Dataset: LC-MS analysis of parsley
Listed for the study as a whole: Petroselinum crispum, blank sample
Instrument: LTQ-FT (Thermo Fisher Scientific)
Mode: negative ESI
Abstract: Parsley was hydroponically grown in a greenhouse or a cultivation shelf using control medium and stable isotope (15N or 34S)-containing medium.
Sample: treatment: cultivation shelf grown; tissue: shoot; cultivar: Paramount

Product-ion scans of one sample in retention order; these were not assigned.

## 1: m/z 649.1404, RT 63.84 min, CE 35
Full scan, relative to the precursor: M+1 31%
BEGIN PEAKS
m/z 282.9971 intensidad 34
m/z 293.3129 intensidad 39
m/z 401.7188 intensidad 32
m/z 429.4249 intensidad 35
m/z 456.1602 intensidad 53
m/z 534.7170 intensidad 71
m/z 552.2602 intensidad 37
m/z 564.2754 intensidad 44
m/z 581.0568 intensidad 32
m/z 587.6910 intensidad 68
m/z 595.4075 intensidad 48
m/z 603.6699 intensidad 109
m/z 606.2252 intensidad 999
m/z 606.8486 intensidad 54
m/z 613.5577 intensidad 31
m/z 614.5832 intensidad 34
m/z 617.4180 intensidad 49
m/z 631.4485 intensidad 106
END PEAKS

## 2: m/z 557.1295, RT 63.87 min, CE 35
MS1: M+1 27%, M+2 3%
BEGIN PEAKS
m/z 349.0637 intensidad 12
m/z 471.2272 intensidad 19
m/z 495.2384 intensidad 19
m/z 511.2602 intensidad 19
m/z 513.1754 intensidad 999
m/z 538.7640 intensidad 12
m/z 539.5338 intensidad 11
END PEAKS

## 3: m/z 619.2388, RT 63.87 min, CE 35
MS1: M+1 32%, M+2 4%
BEGIN PEAKS
m/z 312.9368 intensidad 114
m/z 383.0590 intensidad 240
m/z 406.2700 intensidad 185
m/z 463.4495 intensidad 175
m/z 473.7403 intensidad 206
m/z 489.2109 intensidad 134
m/z 501.8796 intensidad 264
m/z 521.6675 intensidad 398
m/z 535.5235 intensidad 225
m/z 548.2481 intensidad 277
m/z 565.3407 intensidad 169
m/z 573.5175 intensidad 633
m/z 574.4380 intensidad 488
m/z 575.1677 intensidad 876
m/z 576.2892 intensidad 119
m/z 584.5098 intensidad 234
m/z 601.0562 intensidad 999
m/z 609.6439 intensidad 165
END PEAKS

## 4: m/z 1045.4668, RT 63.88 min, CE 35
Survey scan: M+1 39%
BEGIN PEAKS
m/z 397.4478 intensidad 171
m/z 683.2024 intensidad 274
m/z 713.8044 intensidad 586
m/z 715.3597 intensidad 297
m/z 941.4764 intensidad 200
m/z 960.6013 intensidad 648
m/z 985.4767 intensidad 303
m/z 1001.4246 intensidad 999
m/z 1021.5748 intensidad 107
m/z 1022.8899 intensidad 181
m/z 1027.3667 intensidad 332
END PEAKS

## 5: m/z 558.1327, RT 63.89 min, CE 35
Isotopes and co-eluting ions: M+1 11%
BEGIN PEAKS
m/z 163.9596 intensidad 12
m/z 328.9655 intensidad 12
m/z 349.9413 intensidad 21
m/z 367.0546 intensidad 14
m/z 462.1812 intensidad 10
m/z 469.8151 intensidad 13
m/z 472.2308 intensidad 24
m/z 473.9263 intensidad 13
m/z 481.2812 intensidad 13
m/z 511.4468 intensidad 22
m/z 513.0824 intensidad 45
m/z 514.2402 intensidad 999
m/z 529.4456 intensidad 14
m/z 539.4247 intensidad 53
m/z 543.9492 intensidad 11
END PEAKS

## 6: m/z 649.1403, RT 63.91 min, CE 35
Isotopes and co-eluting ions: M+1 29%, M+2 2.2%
BEGIN PEAKS
m/z 385.8192 intensidad 18
m/z 472.4504 intensidad 15
m/z 519.2513 intensidad 19
m/z 526.4933 intensidad 17
m/z 529.5132 intensidad 26
m/z 545.6680 intensidad 21
m/z 547.2234 intensidad 13
m/z 561.2889 intensidad 18
m/z 563.0881 intensidad 22
m/z 572.3381 intensidad 20
m/z 573.3149 intensidad 17
m/z 605.3477 intensidad 999
m/z 612.0718 intensidad 21
m/z 613.1870 intensidad 25
m/z 622.1259 intensidad 23
m/z 627.1126 intensidad 16
m/z 630.6935 intensidad 73
m/z 631.3914 intensidad 25
END PEAKS

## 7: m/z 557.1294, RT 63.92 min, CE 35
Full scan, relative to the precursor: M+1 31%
BEGIN PEAKS
m/z 349.3022 intensidad 22
m/z 471.1777 intensidad 29
m/z 489.2618 intensidad 11
m/z 513.2414 intensidad 999
END PEAKS

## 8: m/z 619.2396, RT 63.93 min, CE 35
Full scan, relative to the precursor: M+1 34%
BEGIN PEAKS
m/z 289.1520 intensidad 300
m/z 409.1920 intensidad 350
m/z 410.4944 intensidad 243
m/z 454.4641 intensidad 151
m/z 457.2085 intensidad 330
m/z 465.4395 intensidad 321
m/z 532.2274 intensidad 149
m/z 535.4396 intensidad 184
m/z 547.2684 intensidad 236
m/z 556.2773 intensidad 161
m/z 573.1861 intensidad 618
m/z 574.4094 intensidad 294
m/z 575.3280 intensidad 999
m/z 588.6682 intensidad 208
m/z 591.4509 intensidad 259
m/z 595.6166 intensidad 286
m/z 600.3912 intensidad 527
m/z 601.3483 intensidad 521
END PEAKS

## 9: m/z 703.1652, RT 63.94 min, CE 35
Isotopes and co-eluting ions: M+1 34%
BEGIN PEAKS
m/z 515.0034 intensidad 10
m/z 619.2333 intensidad 23
m/z 661.1880 intensidad 999
m/z 686.4581 intensidad 10
m/z 687.3535 intensidad 28
END PEAKS

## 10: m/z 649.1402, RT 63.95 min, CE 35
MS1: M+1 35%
BEGIN PEAKS
m/z 449.4326 intensidad 18
m/z 471.8588 intensidad 16
m/z 478.1976 intensidad 19
m/z 513.4754 intensidad 12
m/z 526.6013 intensidad 19
m/z 544.6093 intensidad 30
m/z 548.2042 intensidad 12
m/z 551.6561 intensidad 13
m/z 555.1624 intensidad 14
m/z 571.9562 intensidad 12
m/z 575.2275 intensidad 11
m/z 576.2134 intensidad 14
m/z 603.2346 intensidad 12
m/z 605.2365 intensidad 999
m/z 612.4290 intensidad 11
m/z 617.2582 intensidad 17
m/z 630.3597 intensidad 109
m/z 631.3609 intensidad 40
END PEAKS

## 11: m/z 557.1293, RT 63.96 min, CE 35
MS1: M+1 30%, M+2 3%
BEGIN PEAKS
m/z 349.1638 intensidad 16
m/z 461.2936 intensidad 19
m/z 471.1425 intensidad 23
m/z 511.3284 intensidad 20
m/z 513.2407 intensidad 999
m/z 539.1895 intensidad 17
END PEAKS

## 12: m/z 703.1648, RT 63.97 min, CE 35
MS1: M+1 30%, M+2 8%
BEGIN PEAKS
m/z 451.2676 intensidad 83
m/z 615.4751 intensidad 22
m/z 617.1146 intensidad 24
m/z 659.2178 intensidad 999
m/z 661.2932 intensidad 13
m/z 666.9421 intensidad 28
m/z 670.3006 intensidad 11
m/z 671.3267 intensidad 11
m/z 680.8799 intensidad 14
END PEAKS

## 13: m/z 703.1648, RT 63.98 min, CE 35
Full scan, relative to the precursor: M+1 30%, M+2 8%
BEGIN PEAKS
m/z 659.0444 intensidad 24
m/z 660.5453 intensidad 104
m/z 661.3189 intensidad 999
m/z 672.2775 intensidad 13
m/z 687.3591 intensidad 18
END PEAKS

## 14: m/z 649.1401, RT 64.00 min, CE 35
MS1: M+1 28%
BEGIN PEAKS
m/z 483.5674 intensidad 15
m/z 495.3883 intensidad 13
m/z 545.9170 intensidad 12
m/z 547.3564 intensidad 13
m/z 563.1617 intensidad 17
m/z 567.4800 intensidad 20
m/z 572.4868 intensidad 28
m/z 595.4784 intensidad 19
m/z 602.8250 intensidad 11
m/z 603.4334 intensidad 15
m/z 605.2897 intensidad 999
m/z 616.3350 intensidad 16
m/z 630.4899 intensidad 64
m/z 631.4324 intensidad 35
END PEAKS

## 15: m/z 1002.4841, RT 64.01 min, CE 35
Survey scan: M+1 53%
BEGIN PEAKS
m/z 287.8988 intensidad 25
m/z 306.1647 intensidad 999
m/z 307.1767 intensidad 500
m/z 308.2148 intensidad 572
m/z 350.4251 intensidad 104
m/z 508.1177 intensidad 51
m/z 515.1774 intensidad 122
m/z 816.2417 intensidad 75
m/z 839.4460 intensidad 39
m/z 918.4548 intensidad 33
m/z 942.5656 intensidad 147
m/z 960.3032 intensidad 97
m/z 968.2922 intensidad 117
m/z 972.7822 intensidad 29
m/z 976.2543 intensidad 20
m/z 985.1575 intensidad 119
m/z 985.7605 intensidad 64
m/z 986.5345 intensidad 379
END PEAKS

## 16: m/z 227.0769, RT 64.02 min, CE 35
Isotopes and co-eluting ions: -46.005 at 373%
BEGIN PEAKS
m/z 164.9633 intensidad 47
m/z 181.1172 intensidad 999
m/z 183.1226 intensidad 35
m/z 199.1786 intensidad 21
m/z 207.1586 intensidad 60
m/z 209.1093 intensidad 143
END PEAKS

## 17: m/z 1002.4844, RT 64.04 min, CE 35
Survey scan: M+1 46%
BEGIN PEAKS
m/z 288.1108 intensidad 45
m/z 306.1194 intensidad 999
m/z 431.7474 intensidad 13
m/z 526.4520 intensidad 15
m/z 605.4950 intensidad 12
m/z 677.0642 intensidad 24
m/z 695.3521 intensidad 11
m/z 874.1399 intensidad 14
m/z 911.4036 intensidad 15
m/z 940.5425 intensidad 85
m/z 951.6575 intensidad 12
m/z 958.2600 intensidad 27
m/z 984.3083 intensidad 190
m/z 992.3442 intensidad 13
END PEAKS

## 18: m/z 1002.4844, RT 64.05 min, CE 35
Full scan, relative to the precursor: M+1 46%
BEGIN PEAKS
m/z 288.1634 intensidad 22
m/z 306.1470 intensidad 999
m/z 307.2097 intensidad 381
m/z 308.2098 intensidad 270
m/z 444.2256 intensidad 27
m/z 546.3184 intensidad 52
m/z 644.0581 intensidad 26
m/z 702.4365 intensidad 20
m/z 840.6055 intensidad 20
m/z 875.5813 intensidad 40
m/z 888.4662 intensidad 28
m/z 942.8531 intensidad 28
m/z 945.0574 intensidad 54
m/z 946.5084 intensidad 26
m/z 958.3982 intensidad 46
m/z 960.1573 intensidad 68
m/z 985.6660 intensidad 117
m/z 986.5039 intensidad 202
END PEAKS

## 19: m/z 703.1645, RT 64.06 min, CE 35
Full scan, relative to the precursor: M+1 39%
BEGIN PEAKS
m/z 578.7677 intensidad 10
m/z 619.2401 intensidad 17
m/z 658.3582 intensidad 13
m/z 659.2299 intensidad 40
m/z 661.1396 intensidad 999
m/z 673.3698 intensidad 14
m/z 687.4926 intensidad 44
END PEAKS

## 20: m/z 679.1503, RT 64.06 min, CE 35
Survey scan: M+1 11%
BEGIN PEAKS
m/z 293.1498 intensidad 11
m/z 355.3229 intensidad 17
m/z 377.0090 intensidad 25
m/z 395.1671 intensidad 19
m/z 442.2391 intensidad 17
m/z 591.3572 intensidad 20
m/z 599.8891 intensidad 12
m/z 603.4652 intensidad 20
m/z 616.2394 intensidad 13
m/z 633.6161 intensidad 24
m/z 635.2541 intensidad 999
m/z 635.8894 intensidad 11
m/z 643.3137 intensidad 14
m/z 646.8696 intensidad 20
m/z 647.5164 intensidad 13
m/z 661.3913 intensidad 50
m/z 662.3043 intensidad 20
END PEAKS

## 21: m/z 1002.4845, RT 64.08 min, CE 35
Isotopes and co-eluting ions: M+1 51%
BEGIN PEAKS
m/z 288.1566 intensidad 31
m/z 306.1573 intensidad 999
m/z 409.1538 intensidad 16
m/z 423.3730 intensidad 16
m/z 425.1253 intensidad 25
m/z 595.4095 intensidad 12
m/z 695.5890 intensidad 28
m/z 724.2836 intensidad 11
m/z 783.5857 intensidad 12
m/z 850.1780 intensidad 16
m/z 882.2258 intensidad 11
m/z 922.4519 intensidad 16
m/z 940.4692 intensidad 85
m/z 958.1525 intensidad 44
m/z 984.3578 intensidad 264
END PEAKS

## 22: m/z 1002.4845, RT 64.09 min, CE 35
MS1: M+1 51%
BEGIN PEAKS
m/z 288.2486 intensidad 65
m/z 306.1208 intensidad 999
m/z 307.0146 intensidad 31
m/z 326.3420 intensidad 21
m/z 873.4316 intensidad 11
m/z 922.6552 intensidad 13
m/z 923.7709 intensidad 21
m/z 940.5914 intensidad 51
m/z 941.6147 intensidad 34
m/z 959.6646 intensidad 60
m/z 974.6544 intensidad 19
m/z 984.0720 intensidad 38
m/z 985.3979 intensidad 84
END PEAKS

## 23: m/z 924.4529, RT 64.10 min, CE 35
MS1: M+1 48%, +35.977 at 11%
BEGIN PEAKS
m/z 290.0169 intensidad 35
m/z 307.0933 intensidad 54
m/z 308.2803 intensidad 166
m/z 325.2282 intensidad 355
m/z 455.9742 intensidad 47
m/z 460.3355 intensidad 32
m/z 543.4068 intensidad 126
m/z 561.1465 intensidad 83
m/z 648.3007 intensidad 51
m/z 692.3132 intensidad 114
m/z 793.6021 intensidad 138
m/z 819.4272 intensidad 597
m/z 837.5125 intensidad 999
m/z 863.4022 intensidad 102
m/z 876.2118 intensidad 44
m/z 880.4274 intensidad 456
m/z 894.2240 intensidad 33
m/z 906.4082 intensidad 841
END PEAKS

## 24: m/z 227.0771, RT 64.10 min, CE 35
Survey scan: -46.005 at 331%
BEGIN PEAKS
m/z 181.0939 intensidad 999
m/z 183.1949 intensidad 45
m/z 207.0115 intensidad 63
m/z 209.1689 intensidad 105
END PEAKS

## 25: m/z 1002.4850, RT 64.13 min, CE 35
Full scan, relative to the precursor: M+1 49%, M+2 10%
BEGIN PEAKS
m/z 288.2869 intensidad 30
m/z 306.1011 intensidad 999
m/z 524.6433 intensidad 22
m/z 641.6473 intensidad 17
m/z 672.4969 intensidad 16
m/z 873.6482 intensidad 19
m/z 930.3579 intensidad 16
m/z 937.0010 intensidad 26
m/z 940.4294 intensidad 36
m/z 958.5291 intensidad 32
m/z 970.3738 intensidad 15
m/z 972.7222 intensidad 16
m/z 974.7869 intensidad 20
m/z 982.3242 intensidad 11
m/z 984.3385 intensidad 398
END PEAKS

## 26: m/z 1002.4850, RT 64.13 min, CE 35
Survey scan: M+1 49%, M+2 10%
BEGIN PEAKS
m/z 288.2662 intensidad 97
m/z 306.1448 intensidad 999
m/z 307.2568 intensidad 334
m/z 527.1691 intensidad 36
m/z 545.1526 intensidad 26
m/z 623.2970 intensidad 22
m/z 729.5676 intensidad 42
m/z 883.4774 intensidad 32
m/z 906.6139 intensidad 42
m/z 927.3528 intensidad 30
m/z 929.0266 intensidad 31
m/z 940.5490 intensidad 61
m/z 941.5742 intensidad 174
m/z 959.2767 intensidad 90
m/z 959.9158 intensidad 53
m/z 967.6281 intensidad 35
m/z 984.4415 intensidad 53
m/z 985.4495 intensidad 269
END PEAKS

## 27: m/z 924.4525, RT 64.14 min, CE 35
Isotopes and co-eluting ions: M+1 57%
BEGIN PEAKS
m/z 308.2207 intensidad 44
m/z 325.2849 intensidad 425
m/z 478.4419 intensidad 80
m/z 525.4738 intensidad 42
m/z 543.4097 intensidad 166
m/z 544.3673 intensidad 67
m/z 561.3164 intensidad 147
m/z 674.2390 intensidad 53
m/z 692.2931 intensidad 86
m/z 776.3626 intensidad 46
m/z 793.6823 intensidad 104
m/z 819.5303 intensidad 594
m/z 835.8291 intensidad 30
m/z 837.5270 intensidad 999
m/z 862.9267 intensidad 34
m/z 863.6168 intensidad 67
m/z 880.3359 intensidad 263
m/z 906.4924 intensidad 933
END PEAKS

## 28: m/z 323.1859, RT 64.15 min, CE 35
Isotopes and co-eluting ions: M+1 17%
BEGIN PEAKS
m/z 170.9491 intensidad 17
m/z 183.1292 intensidad 163
m/z 191.1780 intensidad 20
m/z 209.0477 intensidad 265
m/z 227.1313 intensidad 42
m/z 233.1740 intensidad 18
m/z 235.1391 intensidad 57
m/z 247.1770 intensidad 21
m/z 251.2568 intensidad 46
m/z 253.1165 intensidad 20
m/z 261.2333 intensidad 40
m/z 263.1446 intensidad 16
m/z 265.1526 intensidad 99
m/z 277.1658 intensidad 26
m/z 279.1499 intensidad 107
m/z 287.2052 intensidad 180
m/z 305.2299 intensidad 999
m/z 308.0601 intensidad 19
END PEAKS

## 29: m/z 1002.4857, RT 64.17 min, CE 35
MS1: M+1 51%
BEGIN PEAKS
m/z 288.0567 intensidad 22
m/z 306.1389 intensidad 999
m/z 306.9198 intensidad 162
m/z 409.1180 intensidad 30
m/z 545.4058 intensidad 19
m/z 563.4462 intensidad 24
m/z 657.8192 intensidad 29
m/z 677.1044 intensidad 55
m/z 696.6667 intensidad 16
m/z 776.2020 intensidad 21
m/z 811.3014 intensidad 15
m/z 918.4878 intensidad 45
m/z 940.5940 intensidad 16
m/z 959.4761 intensidad 154
m/z 966.4031 intensidad 57
m/z 984.8364 intensidad 127
m/z 985.5435 intensidad 77
m/z 987.9235 intensidad 47
END PEAKS

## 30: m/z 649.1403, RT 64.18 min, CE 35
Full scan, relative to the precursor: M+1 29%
BEGIN PEAKS
m/z 336.3723 intensidad 40
m/z 422.3789 intensidad 29
m/z 438.5108 intensidad 44
m/z 478.3278 intensidad 44
m/z 495.4538 intensidad 32
m/z 522.0289 intensidad 34
m/z 523.9741 intensidad 56
m/z 527.3432 intensidad 37
m/z 547.6080 intensidad 46
m/z 563.3118 intensidad 55
m/z 587.0708 intensidad 64
m/z 603.4292 intensidad 37
m/z 604.2676 intensidad 57
m/z 605.2527 intensidad 132
m/z 606.3566 intensidad 999
m/z 613.2568 intensidad 56
m/z 631.3311 intensidad 64
m/z 632.2318 intensidad 91
END PEAKS

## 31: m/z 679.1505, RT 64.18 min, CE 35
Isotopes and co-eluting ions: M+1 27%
BEGIN PEAKS
m/z 351.0776 intensidad 17
m/z 360.1358 intensidad 13
m/z 485.4749 intensidad 11
m/z 503.5607 intensidad 19
m/z 505.5188 intensidad 13
m/z 535.2521 intensidad 14
m/z 579.2863 intensidad 14
m/z 617.0620 intensidad 19
m/z 632.9788 intensidad 31
m/z 635.2122 intensidad 999
m/z 637.0847 intensidad 14
m/z 646.1918 intensidad 33
m/z 647.3865 intensidad 17
END PEAKS

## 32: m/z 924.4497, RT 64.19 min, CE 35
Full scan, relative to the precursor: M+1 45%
BEGIN PEAKS
m/z 306.8867 intensidad 53
m/z 308.3791 intensidad 115
m/z 325.2172 intensidad 513
m/z 543.3446 intensidad 189
m/z 544.2991 intensidad 46
m/z 555.8425 intensidad 59
m/z 561.3651 intensidad 94
m/z 587.3161 intensidad 58
m/z 589.1644 intensidad 40
m/z 605.2433 intensidad 70
m/z 674.5088 intensidad 70
m/z 767.1151 intensidad 47
m/z 819.5016 intensidad 747
m/z 837.5085 intensidad 917
m/z 863.6671 intensidad 137
m/z 870.6486 intensidad 54
m/z 880.5146 intensidad 250
m/z 906.3953 intensidad 999
END PEAKS

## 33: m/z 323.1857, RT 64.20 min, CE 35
BEGIN PEAKS
m/z 112.9843 intensidad 20
m/z 124.9490 intensidad 15
m/z 165.0998 intensidad 13
m/z 183.1706 intensidad 109
m/z 209.0894 intensidad 242
m/z 221.0654 intensidad 22
m/z 227.1941 intensidad 33
m/z 234.9859 intensidad 28
m/z 237.1718 intensidad 16
m/z 243.1551 intensidad 21
m/z 251.1804 intensidad 36
m/z 253.2760 intensidad 29
m/z 261.1821 intensidad 43
m/z 263.2389 intensidad 17
m/z 265.2344 intensidad 92
m/z 279.2474 intensidad 109
m/z 287.2898 intensidad 177
m/z 305.2524 intensidad 999
END PEAKS

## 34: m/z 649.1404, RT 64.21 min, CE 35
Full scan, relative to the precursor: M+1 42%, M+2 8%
BEGIN PEAKS
m/z 222.2632 intensidad 37
m/z 305.9814 intensidad 38
m/z 373.0489 intensidad 33
m/z 460.7020 intensidad 30
m/z 530.2222 intensidad 37
m/z 540.9253 intensidad 33
m/z 544.6142 intensidad 33
m/z 545.6826 intensidad 42
m/z 546.7198 intensidad 59
m/z 547.9843 intensidad 30
m/z 549.2985 intensidad 118
m/z 567.4897 intensidad 24
m/z 604.3006 intensidad 101
m/z 606.3661 intensidad 999
m/z 607.4076 intensidad 24
m/z 616.1298 intensidad 29
m/z 618.2017 intensidad 32
m/z 631.3286 intensidad 138
END PEAKS

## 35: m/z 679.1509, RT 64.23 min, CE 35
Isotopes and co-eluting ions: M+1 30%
BEGIN PEAKS
m/z 226.9539 intensidad 14
m/z 446.2532 intensidad 23
m/z 465.6895 intensidad 16
m/z 471.3638 intensidad 13
m/z 503.4672 intensidad 16
m/z 504.5974 intensidad 14
m/z 517.4217 intensidad 12
m/z 528.9661 intensidad 11
m/z 593.0840 intensidad 11
m/z 602.5281 intensidad 12
m/z 610.9587 intensidad 41
m/z 628.6187 intensidad 37
m/z 633.3252 intensidad 23
m/z 635.1807 intensidad 999
m/z 643.4701 intensidad 13
m/z 647.1035 intensidad 35
m/z 648.1071 intensidad 16
m/z 661.3078 intensidad 45
END PEAKS

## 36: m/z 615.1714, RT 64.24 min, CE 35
BEGIN PEAKS
m/z 271.1294 intensidad 125
m/z 307.3235 intensidad 97
m/z 407.4632 intensidad 135
m/z 425.1473 intensidad 197
m/z 427.1376 intensidad 418
m/z 451.3782 intensidad 98
m/z 469.2360 intensidad 446
m/z 471.1356 intensidad 999
m/z 509.3776 intensidad 121
m/z 513.2275 intensidad 93
m/z 526.6946 intensidad 92
m/z 553.4557 intensidad 243
m/z 568.6870 intensidad 82
m/z 569.4428 intensidad 162
m/z 570.3670 intensidad 471
m/z 571.3248 intensidad 131
m/z 596.3939 intensidad 199
m/z 597.3139 intensidad 460
END PEAKS

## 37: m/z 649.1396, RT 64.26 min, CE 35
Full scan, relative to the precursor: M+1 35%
BEGIN PEAKS
m/z 183.9833 intensidad 20
m/z 369.3054 intensidad 37
m/z 455.9843 intensidad 27
m/z 469.1953 intensidad 40
m/z 476.1728 intensidad 38
m/z 495.1481 intensidad 43
m/z 496.6066 intensidad 22
m/z 507.6125 intensidad 22
m/z 551.8253 intensidad 40
m/z 554.3428 intensidad 44
m/z 556.3932 intensidad 34
m/z 566.8271 intensidad 42
m/z 568.6187 intensidad 47
m/z 578.4473 intensidad 24
m/z 603.6479 intensidad 40
m/z 604.4219 intensidad 44
m/z 606.2264 intensidad 999
m/z 631.4708 intensidad 37
END PEAKS

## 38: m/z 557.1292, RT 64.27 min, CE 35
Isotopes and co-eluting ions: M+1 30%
BEGIN PEAKS
m/z 311.2748 intensidad 21
m/z 351.0718 intensidad 14
m/z 472.2520 intensidad 37
m/z 495.3887 intensidad 15
m/z 497.5867 intensidad 11
m/z 512.4926 intensidad 27
m/z 514.1656 intensidad 999
m/z 525.2109 intensidad 21
m/z 539.2795 intensidad 28
m/z 540.3570 intensidad 27
END PEAKS

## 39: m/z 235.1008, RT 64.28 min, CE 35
BEGIN PEAKS
m/z 79.9814 intensidad 51
m/z 84.9151 intensidad 25
m/z 144.8827 intensidad 18
m/z 147.1562 intensidad 32
m/z 151.0153 intensidad 31
m/z 159.1386 intensidad 26
m/z 160.9132 intensidad 126
m/z 163.0546 intensidad 107
m/z 173.0247 intensidad 25
m/z 175.9698 intensidad 48
m/z 189.0920 intensidad 83
m/z 191.1363 intensidad 457
m/z 193.0907 intensidad 81
m/z 193.9194 intensidad 27
m/z 200.9460 intensidad 18
m/z 206.9809 intensidad 84
m/z 217.0752 intensidad 999
m/z 220.0581 intensidad 28
END PEAKS

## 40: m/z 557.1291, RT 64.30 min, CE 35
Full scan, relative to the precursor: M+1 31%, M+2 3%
BEGIN PEAKS
m/z 469.4163 intensidad 15
m/z 471.1844 intensidad 16
m/z 513.2252 intensidad 999
END PEAKS

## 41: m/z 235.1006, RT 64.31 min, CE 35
BEGIN PEAKS
m/z 96.9371 intensidad 999
m/z 190.9220 intensidad 26
m/z 217.0106 intensidad 39
END PEAKS

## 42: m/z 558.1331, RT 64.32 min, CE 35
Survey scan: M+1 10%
BEGIN PEAKS
m/z 349.0854 intensidad 13
m/z 399.2933 intensidad 16
m/z 418.4562 intensidad 14
m/z 469.8990 intensidad 31
m/z 472.0516 intensidad 47
m/z 494.0544 intensidad 14
m/z 496.1655 intensidad 16
m/z 511.3836 intensidad 24
m/z 512.0515 intensidad 74
m/z 514.1974 intensidad 999
m/z 522.4647 intensidad 18
m/z 540.4668 intensidad 18
END PEAKS

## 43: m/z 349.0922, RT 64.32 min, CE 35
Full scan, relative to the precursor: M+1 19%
BEGIN PEAKS
m/z 163.0425 intensidad 36
m/z 186.8700 intensidad 23
m/z 201.0845 intensidad 999
m/z 227.9971 intensidad 26
m/z 235.0943 intensidad 48
m/z 265.1179 intensidad 41
m/z 287.2720 intensidad 15
m/z 289.1847 intensidad 49
m/z 290.1149 intensidad 31
m/z 291.2595 intensidad 15
m/z 303.0455 intensidad 39
m/z 305.0496 intensidad 44
m/z 314.3466 intensidad 23
m/z 319.2795 intensidad 27
m/z 330.2230 intensidad 131
m/z 331.2637 intensidad 166
m/z 332.3186 intensidad 12
m/z 334.3132 intensidad 35
END PEAKS

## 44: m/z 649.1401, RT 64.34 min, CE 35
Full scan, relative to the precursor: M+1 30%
BEGIN PEAKS
m/z 269.3008 intensidad 13
m/z 270.2984 intensidad 11
m/z 313.1538 intensidad 10
m/z 499.2195 intensidad 16
m/z 550.5138 intensidad 19
m/z 572.5584 intensidad 15
m/z 579.7224 intensidad 10
m/z 586.7465 intensidad 10
m/z 590.4691 intensidad 16
m/z 603.3473 intensidad 27
m/z 604.7272 intensidad 140
m/z 605.3535 intensidad 999
m/z 613.0869 intensidad 22
m/z 616.2282 intensidad 13
m/z 619.4003 intensidad 11
m/z 622.0086 intensidad 14
m/z 630.3641 intensidad 40
m/z 631.2425 intensidad 27
END PEAKS

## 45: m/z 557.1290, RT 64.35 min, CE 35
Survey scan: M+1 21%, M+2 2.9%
BEGIN PEAKS
m/z 163.0952 intensidad 10
m/z 469.4208 intensidad 10
m/z 471.1943 intensidad 42
m/z 513.1596 intensidad 999
m/z 539.3203 intensidad 11
END PEAKS

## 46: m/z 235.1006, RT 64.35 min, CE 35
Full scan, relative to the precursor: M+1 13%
BEGIN PEAKS
m/z 80.0417 intensidad 65
m/z 83.1126 intensidad 82
m/z 118.9362 intensidad 22
m/z 123.0120 intensidad 29
m/z 126.9404 intensidad 47
m/z 147.0734 intensidad 140
m/z 147.9463 intensidad 44
m/z 163.0998 intensidad 41
m/z 173.1494 intensidad 122
m/z 175.0348 intensidad 57
m/z 189.0867 intensidad 106
m/z 191.0553 intensidad 870
m/z 205.0507 intensidad 27
m/z 207.1373 intensidad 184
m/z 217.0674 intensidad 999
m/z 220.2246 intensidad 85
m/z 235.1035 intensidad 71
END PEAKS

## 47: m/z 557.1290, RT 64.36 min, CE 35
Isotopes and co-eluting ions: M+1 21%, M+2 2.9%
BEGIN PEAKS
m/z 260.2676 intensidad 20
m/z 326.3026 intensidad 13
m/z 341.2930 intensidad 12
m/z 356.2377 intensidad 10
m/z 399.3903 intensidad 17
m/z 406.2421 intensidad 11
m/z 436.0983 intensidad 28
m/z 471.1593 intensidad 16
m/z 472.1685 intensidad 25
m/z 477.2487 intensidad 11
m/z 495.5859 intensidad 15
m/z 508.4413 intensidad 33
m/z 513.0131 intensidad 81
m/z 514.2427 intensidad 999
m/z 520.9178 intensidad 11
m/z 530.2346 intensidad 24
m/z 540.2300 intensidad 29
END PEAKS

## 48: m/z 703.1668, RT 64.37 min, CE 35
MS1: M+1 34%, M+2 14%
BEGIN PEAKS
m/z 261.2418 intensidad 11
m/z 451.2351 intensidad 21
m/z 555.6380 intensidad 13
m/z 615.1797 intensidad 40
m/z 616.9601 intensidad 22
m/z 626.8132 intensidad 15
m/z 629.0251 intensidad 17
m/z 641.5034 intensidad 16
m/z 647.0784 intensidad 10
m/z 659.0539 intensidad 999
m/z 671.6691 intensidad 12
m/z 673.5900 intensidad 11
END PEAKS

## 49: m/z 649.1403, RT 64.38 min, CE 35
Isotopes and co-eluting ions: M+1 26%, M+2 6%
BEGIN PEAKS
m/z 393.4682 intensidad 19
m/z 464.7193 intensidad 18
m/z 503.4804 intensidad 12
m/z 520.6580 intensidad 11
m/z 527.3914 intensidad 15
m/z 594.8184 intensidad 14
m/z 602.0468 intensidad 33
m/z 605.2538 intensidad 999
m/z 616.8013 intensidad 12
m/z 617.4755 intensidad 16
m/z 630.5402 intensidad 70
m/z 631.2894 intensidad 28
END PEAKS

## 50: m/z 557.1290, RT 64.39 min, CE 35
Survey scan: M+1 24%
BEGIN PEAKS
m/z 349.2399 intensidad 45
m/z 471.1354 intensidad 15
m/z 513.1047 intensidad 999
END PEAKS

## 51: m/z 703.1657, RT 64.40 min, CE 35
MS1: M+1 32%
BEGIN PEAKS
m/z 451.1893 intensidad 48
m/z 615.2330 intensidad 33
m/z 617.2935 intensidad 39
m/z 640.2485 intensidad 16
m/z 656.6857 intensidad 15
m/z 657.7494 intensidad 10
m/z 658.5956 intensidad 90
m/z 659.2307 intensidad 999
m/z 667.3259 intensidad 15
m/z 680.6429 intensidad 13
END PEAKS

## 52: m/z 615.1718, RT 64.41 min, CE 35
BEGIN PEAKS
m/z 307.1154 intensidad 195
m/z 325.1929 intensidad 169
m/z 349.1782 intensidad 309
m/z 425.2656 intensidad 302
m/z 427.2135 intensidad 293
m/z 451.3172 intensidad 228
m/z 469.2145 intensidad 907
m/z 471.2206 intensidad 959
m/z 513.1589 intensidad 176
m/z 552.5334 intensidad 164
m/z 553.3928 intensidad 435
m/z 555.4774 intensidad 233
m/z 570.5351 intensidad 549
m/z 571.4492 intensidad 397
m/z 579.4830 intensidad 135
m/z 587.4454 intensidad 135
m/z 596.4056 intensidad 251
m/z 597.2657 intensidad 999
END PEAKS

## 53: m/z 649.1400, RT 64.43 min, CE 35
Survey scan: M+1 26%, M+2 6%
BEGIN PEAKS
m/z 311.0388 intensidad 33
m/z 352.2336 intensidad 11
m/z 447.2681 intensidad 16
m/z 455.2968 intensidad 14
m/z 457.4069 intensidad 25
m/z 464.4711 intensidad 16
m/z 467.2151 intensidad 10
m/z 477.3240 intensidad 16
m/z 490.3929 intensidad 12
m/z 563.1724 intensidad 12
m/z 565.3073 intensidad 19
m/z 586.5872 intensidad 10
m/z 591.3540 intensidad 17
m/z 603.3995 intensidad 23
m/z 604.5975 intensidad 69
m/z 605.3203 intensidad 999
m/z 631.2639 intensidad 41
END PEAKS

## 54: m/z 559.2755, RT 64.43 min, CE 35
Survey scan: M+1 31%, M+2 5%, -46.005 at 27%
BEGIN PEAKS
m/z 259.2396 intensidad 25
m/z 279.2804 intensidad 31
m/z 343.3251 intensidad 36
m/z 389.3734 intensidad 61
m/z 416.2556 intensidad 22
m/z 427.2811 intensidad 33
m/z 441.3659 intensidad 24
m/z 449.1256 intensidad 24
m/z 453.4160 intensidad 29
m/z 496.1201 intensidad 32
m/z 497.5156 intensidad 33
m/z 513.3687 intensidad 999
m/z 515.0995 intensidad 671
m/z 517.3725 intensidad 41
m/z 523.7967 intensidad 23
m/z 540.6871 intensidad 89
m/z 541.4157 intensidad 118
m/z 544.3088 intensidad 35
END PEAKS

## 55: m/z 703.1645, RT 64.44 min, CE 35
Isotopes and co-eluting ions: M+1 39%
BEGIN PEAKS
m/z 451.2655 intensidad 27
m/z 615.2755 intensidad 50
m/z 657.0703 intensidad 14
m/z 659.1236 intensidad 999
END PEAKS

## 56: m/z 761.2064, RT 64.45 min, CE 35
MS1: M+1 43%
BEGIN PEAKS
m/z 409.2847 intensidad 207
m/z 427.3519 intensidad 391
m/z 451.4007 intensidad 160
m/z 469.3430 intensidad 75
m/z 471.1465 intensidad 73
m/z 509.4028 intensidad 135
m/z 571.2653 intensidad 432
m/z 573.1707 intensidad 454
m/z 585.2228 intensidad 79
m/z 615.3505 intensidad 999
m/z 617.0689 intensidad 645
m/z 631.0410 intensidad 82
m/z 659.2553 intensidad 122
m/z 699.1125 intensidad 201
m/z 714.9230 intensidad 151
m/z 717.2254 intensidad 429
m/z 719.1368 intensidad 105
m/z 743.3528 intensidad 414
END PEAKS

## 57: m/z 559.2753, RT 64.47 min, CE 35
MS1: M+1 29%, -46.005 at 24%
BEGIN PEAKS
m/z 276.9171 intensidad 19
m/z 293.2280 intensidad 48
m/z 305.2278 intensidad 24
m/z 342.3832 intensidad 14
m/z 351.2459 intensidad 26
m/z 360.3888 intensidad 23
m/z 385.3373 intensidad 17
m/z 423.5062 intensidad 48
m/z 487.3491 intensidad 31
m/z 495.3752 intensidad 23
m/z 499.4160 intensidad 29
m/z 513.3594 intensidad 999
m/z 514.6539 intensidad 68
m/z 515.3597 intensidad 549
m/z 523.2761 intensidad 36
m/z 527.4240 intensidad 71
m/z 531.6255 intensidad 17
m/z 541.3389 intensidad 76
END PEAKS

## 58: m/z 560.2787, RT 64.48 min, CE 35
BEGIN PEAKS
m/z 171.9865 intensidad 48
m/z 319.1431 intensidad 209
m/z 389.3981 intensidad 38
m/z 397.4452 intensidad 157
m/z 434.1641 intensidad 64
m/z 474.2297 intensidad 65
m/z 475.4079 intensidad 38
m/z 480.2025 intensidad 53
m/z 486.7841 intensidad 61
m/z 497.6724 intensidad 32
m/z 507.1909 intensidad 146
m/z 513.6077 intensidad 749
m/z 514.4062 intensidad 999
m/z 515.1120 intensidad 72
m/z 516.2537 intensidad 346
m/z 523.1334 intensidad 100
m/z 524.2143 intensidad 51
m/z 542.7928 intensidad 91
END PEAKS

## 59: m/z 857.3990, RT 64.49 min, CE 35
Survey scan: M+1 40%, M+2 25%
BEGIN PEAKS
m/z 417.7408 intensidad 102
m/z 468.7598 intensidad 86
m/z 526.1064 intensidad 60
m/z 545.4408 intensidad 283
m/z 563.2415 intensidad 68
m/z 587.7576 intensidad 343
m/z 738.2515 intensidad 58
m/z 739.2291 intensidad 84
m/z 750.5702 intensidad 151
m/z 771.0898 intensidad 69
m/z 795.0184 intensidad 171
m/z 812.6636 intensidad 189
m/z 813.2847 intensidad 999
m/z 813.8985 intensidad 177
m/z 820.8672 intensidad 256
m/z 826.1953 intensidad 232
m/z 838.7426 intensidad 294
m/z 839.7914 intensidad 289
END PEAKS

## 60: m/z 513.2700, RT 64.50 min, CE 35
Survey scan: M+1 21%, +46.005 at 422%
BEGIN PEAKS
m/z 145.0236 intensidad 44
m/z 163.1183 intensidad 588
m/z 187.0220 intensidad 39
m/z 285.0034 intensidad 44
m/z 289.0314 intensidad 67
m/z 293.2968 intensidad 87
m/z 298.3026 intensidad 46
m/z 325.4048 intensidad 82
m/z 349.1665 intensidad 774
m/z 412.2049 intensidad 107
m/z 439.3063 intensidad 111
m/z 451.7313 intensidad 73
m/z 455.2160 intensidad 100
m/z 467.4637 intensidad 99
m/z 469.3265 intensidad 999
m/z 485.1822 intensidad 37
m/z 493.0656 intensidad 59
m/z 495.3069 intensidad 42
END PEAKS
